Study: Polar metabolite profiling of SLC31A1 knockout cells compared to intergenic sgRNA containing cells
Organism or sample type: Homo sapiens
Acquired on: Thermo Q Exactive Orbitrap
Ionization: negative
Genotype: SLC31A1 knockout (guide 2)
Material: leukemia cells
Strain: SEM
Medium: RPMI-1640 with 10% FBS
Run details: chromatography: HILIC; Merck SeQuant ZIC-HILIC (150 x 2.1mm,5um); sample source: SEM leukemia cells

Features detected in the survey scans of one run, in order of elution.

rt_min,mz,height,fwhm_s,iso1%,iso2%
2.24,291.160,1.2e5,10,-,-
2.24,513.993,1.1e5,6,-,-
2.24,551.939,1.1e5,10,-,-
2.24,186.031,1.0e5,7,-,-
2.26,529.996,5.1e5,7,31,-
2.26,207.012,3.7e5,6,-,-
2.26,295.046,2.4e5,10,-,-
2.26,138.002,2.1e5,20,-,-
2.26,183.103,1.9e5,7,-,-
2.26,156.012,1.5e5,10,-,-
2.26,149.061,1.5e5,5,-,-
2.26,185.112,1.4e5,20,-,-
2.26,154.087,9.8e4,23,-,-
2.28,126.996,1.2e6,13,-,-
2.28,129.056,1.0e6,15,-,-
2.28,143.980,6.8e5,13,-,-
2.28,142.986,1.3e5,12,-,-
2.30,201.973,8.2e5,12,-,-
2.30,107.036,7.5e5,5,-,-
2.30,121.052,6.5e5,5,-,-
2.30,133.052,3.9e5,6,-,-
2.30,145.052,3.5e5,7,-,-
2.30,399.051,3.3e5,6,-,-
2.30,122.036,3.2e5,7,-,-
2.30,118.041,2.6e5,5,-,-
2.30,136.052,2.4e5,5,-,-
2.30,91.030,2.2e5,9,-,-
2.30,150.067,1.4e5,8,-,-
2.30,81.046,1.4e5,23,-,-
2.30,98.025,1.1e5,20,-,-
2.30,270.044,9.5e4,5,-,-
2.32,179.054,3.1e5,10,-,-
2.32,149.041,1.8e5,17,-,-
2.32,423.965,1.7e5,10,-,-
2.32,140.035,1.7e5,13,-,-
2.32,151.051,1.4e5,19,-,-
2.32,168.050,1.1e5,24,-,-
2.32,85.029,1.1e5,29,-,-
2.32,223.069,9.5e4,7,-,-
2.34,128.993,4.1e5,13,-,-
